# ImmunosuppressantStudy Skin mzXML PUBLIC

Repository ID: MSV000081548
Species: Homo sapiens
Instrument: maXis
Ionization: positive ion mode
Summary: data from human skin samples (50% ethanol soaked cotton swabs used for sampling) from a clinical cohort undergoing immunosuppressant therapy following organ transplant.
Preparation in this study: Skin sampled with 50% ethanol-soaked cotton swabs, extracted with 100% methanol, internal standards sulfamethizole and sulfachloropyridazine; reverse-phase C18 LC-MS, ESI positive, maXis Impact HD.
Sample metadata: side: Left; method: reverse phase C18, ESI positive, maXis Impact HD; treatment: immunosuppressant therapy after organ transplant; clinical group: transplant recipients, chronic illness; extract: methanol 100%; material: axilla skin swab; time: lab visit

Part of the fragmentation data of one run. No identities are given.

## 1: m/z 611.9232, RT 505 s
115.1115 6
117.0892 3
173.1531 8
184.8878 3
233.1755 3
255.1543 3
311.2184 4
342.2448 3
369.2676 3
371.2409 4
372.2391 3
387.2697 5
429.2913 5
485.3499 3
503.3560 3
563.3687 3
590.0505 3
611.9230 100

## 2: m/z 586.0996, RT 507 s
79.0571 6
115.1124 5
115.1347 5
173.1518 9
184.8869 5
189.1443 5
297.1418 5
342.7829 5
445.3122 5
485.3400 7
495.3432 5
554.3513 5
563.3659 6
582.4025 20
582.9042 100
583.2490 5
583.4027 45
583.9074 11

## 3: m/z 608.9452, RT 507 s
115.1117 38
117.0918 41
173.1532 100
174.1577 19
175.1319 21
231.1950 38
233.1745 20
311.2187 17
331.2076 12
369.2623 17
371.2394 25
387.2721 19
427.3045 14
429.2834 28
485.3429 14
487.3230 12
563.3746 15
601.4297 13

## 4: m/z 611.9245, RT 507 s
115.1119 2
173.1538 3
231.1962 1
311.2170 1
371.2394 1
429.2841 1
611.9249 100

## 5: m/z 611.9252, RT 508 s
115.1119 1
173.1535 2
371.2406 1
429.2812 1
611.9255 100

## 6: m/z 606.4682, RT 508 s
115.1118 47
117.0910 42
173.1538 100
174.1564 9
175.1334 21
231.1949 25
233.1740 32
255.1545 10
311.2185 15
313.1978 9
369.2614 22
371.2402 20
387.2713 15
429.2819 24
445.3137 10
485.3431 12
487.3213 11
563.3759 9

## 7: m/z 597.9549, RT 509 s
115.1119 38
117.0912 52
173.1536 100
174.1563 9
175.1324 20
231.1952 19
233.1752 21
311.2177 20
369.2616 20
371.2415 18
387.2703 15
427.3033 11
429.2824 23
445.3123 9
485.3436 11
487.3250 12
503.3524 9
543.3843 9

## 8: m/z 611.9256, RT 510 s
115.1117 1
173.1536 2
371.2401 1
611.9256 100

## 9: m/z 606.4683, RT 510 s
115.1117 37
117.0910 43
173.1536 100
175.1330 15
231.1945 26
233.1735 21
255.1557 7
311.2186 15
313.1974 8
369.2609 16
371.2385 19
387.2707 9
427.3033 10
429.2822 20
485.3447 13
487.3232 11
543.3854 10
563.3767 9

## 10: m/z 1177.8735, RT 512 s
99.9826 9
115.1106 36
116.1154 7
117.0884 16
157.1227 7
168.0412 8
173.1529 100
174.1557 13
175.1125 9
175.1311 8
231.1934 46
232.1930 7
233.1753 7
275.2005 7
289.2398 9
291.2184 13
309.2843 7
611.4184 7

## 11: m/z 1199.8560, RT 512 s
115.1113 3
116.1144 1
117.0922 1
173.1536 7
174.1572 2
175.1320 1
231.1952 1
233.1778 1
1194.8999 1
1195.9047 3
1196.9078 3
1197.9095 1
1199.8568 100

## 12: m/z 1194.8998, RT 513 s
115.0768 4
115.1118 38
116.1152 7
117.0910 15
159.1384 6
173.1533 100
174.1561 18
175.1318 14
231.1957 29
232.1969 5
233.1735 14
289.2368 12
291.2142 4
1194.8983 50

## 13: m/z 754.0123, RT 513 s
87.0446 100
99.0775 23
117.0929 33
145.0730 24
145.1065 26
203.1286 79
302.0426 22
313.1896 23
385.1608 22
399.2397 22
414.9942 23
417.2436 27
457.2769 22
515.3245 25
533.3271 25
591.3975 28
611.9167 50
623.4129 29

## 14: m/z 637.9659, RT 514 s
115.1106 33
116.1132 14
117.0907 33
173.1544 100
175.1347 49
197.1142 16
231.1923 20
232.1944 14
311.2186 20
369.2606 24
371.2426 27
387.2708 15
407.2938 15
429.2845 18
485.3412 19
503.3533 19
611.4222 22
612.4130 17

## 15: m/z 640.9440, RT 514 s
115.1098 3
159.1360 3
173.1530 6
231.1951 3
255.1577 3
371.2392 3
429.2821 3
430.2792 2
485.3446 2
486.3643 2
487.3223 2
505.3235 2
543.3807 2
611.4265 2
611.9223 2
612.4229 2
621.4185 2
640.9440 100

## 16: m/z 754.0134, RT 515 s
87.0430 100
117.0990 41
131.0679 29
170.1179 39
175.1324 32
203.1296 37
233.1751 52
261.1706 28
285.0729 30
341.1935 29
359.2026 28
399.2357 29
413.1705 28
417.2512 37
476.2959 29
559.5165 31
639.4256 28
640.3071 42

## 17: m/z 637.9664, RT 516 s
115.1119 42
117.0910 47
173.1530 100
175.1340 11
231.1947 24
233.1727 21
289.2350 11
311.2169 15
369.2613 17
371.2379 18
387.2700 13
427.3036 12
429.2829 25
445.3132 19
447.2896 11
485.3439 11
503.3567 12
563.3736 12

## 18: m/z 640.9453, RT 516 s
115.1117 1
117.0904 1
173.1533 3
231.1932 2
311.2212 1
369.2599 1
371.2400 2
387.2720 1
427.3004 1
429.2837 1
485.3414 1
621.4153 1
640.9456 100

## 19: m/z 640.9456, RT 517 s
115.1119 1
173.1529 2
231.1946 1
429.2811 1
640.9462 100

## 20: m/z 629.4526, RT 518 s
115.1117 40
117.0909 53
173.1535 100
174.1565 15
175.1336 17
231.1947 31
233.1741 19
311.2184 24
369.2598 20
371.2384 30
387.2701 14
427.3015 13
429.2805 26
445.3138 11
485.3426 17
487.3235 14
503.3517 12
543.3837 15

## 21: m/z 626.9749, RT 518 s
115.1122 43
117.0907 49
173.1533 100
174.1567 15
175.1322 23
231.1941 25
233.1736 20
311.2182 12
369.2596 22
371.2401 19
387.2704 12
427.3010 18
429.2802 28
445.3138 15
485.3438 14
487.3225 14
543.3835 15
601.4232 10

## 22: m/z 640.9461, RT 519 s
115.1118 1
173.1531 2
231.1955 1
369.2593 1
371.2395 1
429.2811 1
640.9468 100

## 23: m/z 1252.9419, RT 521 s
115.0748 5
115.1120 38
116.1148 6
117.0909 33
159.1362 7
173.1535 100
174.1571 11
175.1324 14
231.1947 32
232.1978 6
233.1730 9
234.1758 4
289.2372 12
347.2775 6
349.2559 4
1252.9402 54

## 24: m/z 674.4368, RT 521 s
640.4438 100
640.8616 4
640.9464 60
641.4495 26
641.9554 11

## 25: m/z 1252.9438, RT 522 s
87.0463 5
115.0751 9
115.1119 57
117.0906 23
159.1367 10
173.1532 100
174.1550 16
175.1329 18
191.1638 5
231.1947 30
232.1972 9
233.1742 12
234.1743 6
289.2381 8
291.2160 14
347.2823 5
405.3218 5
1252.9409 48

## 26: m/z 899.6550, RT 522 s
115.1117 49
117.0933 17
173.1539 100
175.1317 13
185.1334 14
189.1469 9
231.1952 38
233.1714 21
272.1978 10
289.2348 13
290.2371 10
371.2397 17
429.2801 13
445.3140 10
485.3400 10
487.3207 10
640.9451 9
899.6512 18

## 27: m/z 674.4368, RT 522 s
213.0848 4
640.4438 100
640.5829 5
640.9445 59
641.4467 34
641.9525 10
642.4546 4
670.9675 6
671.4658 6

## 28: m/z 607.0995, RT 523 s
115.1103 48
173.1526 90
173.2016 44
233.1745 100
283.2601 81
289.2368 49
313.1971 48
369.2701 52
371.2400 44
380.2548 64
429.2827 43
445.3117 63
447.2872 55
485.3293 52
505.3416 47
563.3670 56

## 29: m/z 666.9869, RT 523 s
115.1108 33
117.0896 24
173.1536 100
174.1574 12
175.1303 16
231.1959 20
289.2387 13
311.2199 12
369.2643 19
371.2454 12
387.2666 13
429.2757 25
430.2830 12
445.3118 11
487.3220 17
601.4249 12
640.4453 26
659.4711 11

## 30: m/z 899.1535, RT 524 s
115.1115 49
117.0912 30
157.1232 12
173.1533 100
174.1570 13
175.1337 20
214.1582 11
231.1947 26
233.1760 30
249.2006 11
251.1830 10
272.1978 13
289.2358 12
371.2360 15
429.2804 29
487.3325 11
561.3922 11
899.1529 14

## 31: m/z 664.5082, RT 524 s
115.1107 40
117.0909 32
173.1538 100
174.1557 12
175.1329 17
231.1943 28
233.1749 13
289.2372 12
291.2154 10
311.2165 13
369.2572 12
371.2379 12
387.2703 11
429.2838 14
445.3114 10
485.3462 10
543.3848 10
561.3928 9

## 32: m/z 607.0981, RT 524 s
115.1144 57
117.0925 45
173.1533 100
195.9730 37
231.1960 37
233.1777 39
311.2160 38
369.2603 36
371.2349 35
387.2744 36
427.2975 37
428.2925 63
429.2820 52
488.3250 44
605.3869 40

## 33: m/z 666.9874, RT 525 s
115.1119 49
117.0910 36
173.1530 100
174.1566 12
175.1313 14
231.1945 36
233.1741 18
255.1556 11
289.2363 11
311.2186 16
369.2607 15
371.2408 26
387.2716 10
427.3017 11
429.2798 26
445.3121 13
487.3246 12
543.3865 14

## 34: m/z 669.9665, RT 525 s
115.1119 2
117.0910 1
173.1531 3
231.1950 1
369.2619 1
371.2403 1
387.2697 1
427.3019 1
429.2799 1
445.3087 1
669.9672 100

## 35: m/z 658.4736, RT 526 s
115.1118 49
117.0914 44
173.1535 100
174.1578 14
175.1324 14
231.1948 26
233.1745 15
311.2181 13
369.2610 16
371.2405 23
387.2728 10
427.3023 15
429.2801 30
445.3130 12
485.3458 15
487.3223 16
543.3834 15
601.4239 10

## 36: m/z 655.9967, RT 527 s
115.1114 57
117.0912 52
173.1532 100
174.1555 12
175.1334 22
231.1956 22
233.1734 33
311.2185 24
369.2587 22
371.2390 19
387.2720 11
427.2998 10
429.2809 16
430.2821 9
445.3117 21
485.3439 13
543.3866 13
601.4260 10

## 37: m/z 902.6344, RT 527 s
115.1104 7
117.0918 9
173.1539 35
174.1557 9
185.1329 8
231.1958 15
233.1760 5
255.1538 6
289.2334 6
290.2428 5
369.2572 6
370.2761 4
371.2426 6
429.2793 9
445.3129 4
669.9652 4
900.1560 5
902.6346 100

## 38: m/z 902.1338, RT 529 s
115.1117 9
117.0910 5
173.1538 21
174.1561 6
185.1342 5
214.1540 8
231.1936 9
233.1750 3
255.1584 4
289.2365 3
311.2194 4
313.1968 3
369.2603 4
371.2415 5
669.4618 4
899.6562 4
900.1584 3
902.1329 100

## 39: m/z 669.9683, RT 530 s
115.1119 1
117.0916 1
173.1535 3
231.1958 1
369.2603 1
371.2405 1
429.2809 1
669.9690 100

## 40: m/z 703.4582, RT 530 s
669.4649 100
669.9655 64
670.4675 29
670.9712 13

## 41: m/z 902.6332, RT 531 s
115.1115 22
117.0899 5
173.1531 34
175.1319 7
185.1325 8
214.1550 7
231.1952 9
289.2329 4
369.2614 5
371.2372 7
387.2660 4
429.2796 8
485.3458 7
487.3144 7
503.3613 6
669.4657 5
899.1551 6
902.6328 100

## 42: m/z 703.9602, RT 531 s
669.4630 100
669.9654 85
670.4667 35
670.9667 14

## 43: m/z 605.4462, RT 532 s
115.1109 85
117.0915 86
173.1522 100
174.1540 39
175.1330 66
185.1325 39
231.1952 41
311.2200 91
313.1909 62
371.2397 70
372.2367 70
429.2841 57
445.3091 44
447.2972 41
563.3860 48
603.4048 58

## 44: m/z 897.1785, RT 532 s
115.1114 48
117.0915 16
173.1532 100
174.1594 14
175.1330 15
191.1634 8
214.1542 9
231.1933 30
233.1733 30
289.2361 10
291.2142 8
311.2184 8
347.2805 9
369.2645 14
371.2369 9
427.3026 8
429.2861 13
487.3196 10

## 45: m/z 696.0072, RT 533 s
115.0751 11
115.1118 47
117.0910 24
173.1531 100
174.1544 13
175.1315 18
185.1336 14
214.1528 14
231.1932 27
233.1747 22
289.2369 15
371.2405 12
387.2697 12
427.3023 12
429.2815 19
621.4132 12
669.4634 17
679.4591 11

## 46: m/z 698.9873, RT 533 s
115.1127 3
173.1534 7
174.1566 1
185.1345 1
231.1945 1
289.2383 1
311.2176 1
313.1964 1
369.2622 1
371.2394 2
387.2691 2
429.2809 2
487.3211 2
543.3829 1
669.4639 2
669.9688 1
679.4607 1
698.9869 100

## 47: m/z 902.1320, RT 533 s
115.0743 3
115.1122 7
116.1154 3
117.0909 5
173.1537 26
175.1305 3
185.1326 4
231.1945 10
233.1734 4
289.2386 4
311.2186 4
369.2623 3
371.2394 5
427.3010 3
487.3220 3
899.6513 5
900.1586 5
902.1321 100

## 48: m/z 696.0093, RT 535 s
115.1121 36
117.0911 32
173.1533 100
174.1574 14
175.1334 11
185.1331 19
214.1558 17
231.1950 44
233.1738 26
289.2361 12
311.2191 15
369.2603 17
371.2406 23
387.2720 13
427.3020 12
429.2819 26
487.3232 16
543.3860 13

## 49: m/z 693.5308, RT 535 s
115.1119 43
117.0911 34
173.1536 100
174.1568 7
175.1328 18
231.1949 35
232.1978 6
233.1742 18
289.2371 9
311.2195 12
313.1979 6
369.2614 14
371.2396 15
387.2704 9
427.3022 7
429.2818 17
445.3134 9
487.3226 10

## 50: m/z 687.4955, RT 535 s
115.1116 40
117.0914 41
173.1533 100
174.1562 16
175.1323 12
231.1950 29
233.1742 16
311.2182 22
369.2611 16
371.2396 19
387.2706 12
427.3018 12
429.2806 23
445.3124 8
485.3418 11
487.3241 10
543.3865 14
545.3683 8

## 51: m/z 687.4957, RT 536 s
115.1120 43
117.0912 39
173.1536 100
174.1561 11
175.1326 13
231.1946 24
233.1739 21
311.2192 18
369.2595 27
371.2399 16
387.2712 15
429.2826 29
445.3125 14
485.3441 12
487.3242 11
503.3565 9
543.3839 11
601.4267 9

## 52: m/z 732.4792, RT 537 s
698.4860 100
698.9877 88
699.4898 33
699.9916 14
700.4852 5

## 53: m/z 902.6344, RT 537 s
115.0768 5
115.1141 9
117.0914 7
173.1538 21
174.1546 5
185.1311 5
214.1536 7
231.1927 14
233.1758 7
369.2590 6
371.2411 7
429.2804 6
698.4772 7
698.9899 10
699.4811 8
900.1549 6
900.6520 6
902.6323 100

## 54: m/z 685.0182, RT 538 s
115.1120 51
117.0908 43
173.1533 100
174.1569 10
175.1326 20
231.1952 31
233.1741 25
311.2186 15
313.1968 8
369.2609 18
371.2399 20
387.2698 11
427.3026 11
429.2823 21
445.3129 11
485.3453 9
487.3225 17
543.3841 9

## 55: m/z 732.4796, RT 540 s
698.4857 100
698.9885 70
699.4908 24
699.9924 10

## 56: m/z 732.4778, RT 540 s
698.4857 100
698.9857 59
699.4885 32
699.9910 7

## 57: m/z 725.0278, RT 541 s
99.0806 13
115.1104 33
117.0914 42
173.1531 69
174.1573 15
175.1325 17
233.1770 27
347.2710 17
372.2472 14
427.3045 14
429.2802 44
445.3208 20
487.3317 17
601.4308 17
686.5568 14
698.4857 100
698.9859 53
699.4856 49

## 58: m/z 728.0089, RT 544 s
115.1120 2
117.0915 1
173.1536 3
185.1339 1
214.1544 1
231.1952 1
289.2367 1
311.2189 1
369.2597 1
371.2394 1
429.2810 1
728.0096 100

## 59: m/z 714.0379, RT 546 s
115.1123 40
117.0907 41
173.1534 100
174.1583 12
175.1309 14
231.1942 36
233.1751 26
255.1574 11
311.2188 17
369.2614 14
371.2388 19
387.2704 10
427.3016 10
429.2811 22
445.3108 11
487.3247 10
545.3603 8
601.4255 9

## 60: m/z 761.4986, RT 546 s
173.1541 4
727.5052 96
728.0067 100
728.5083 38
729.0137 21
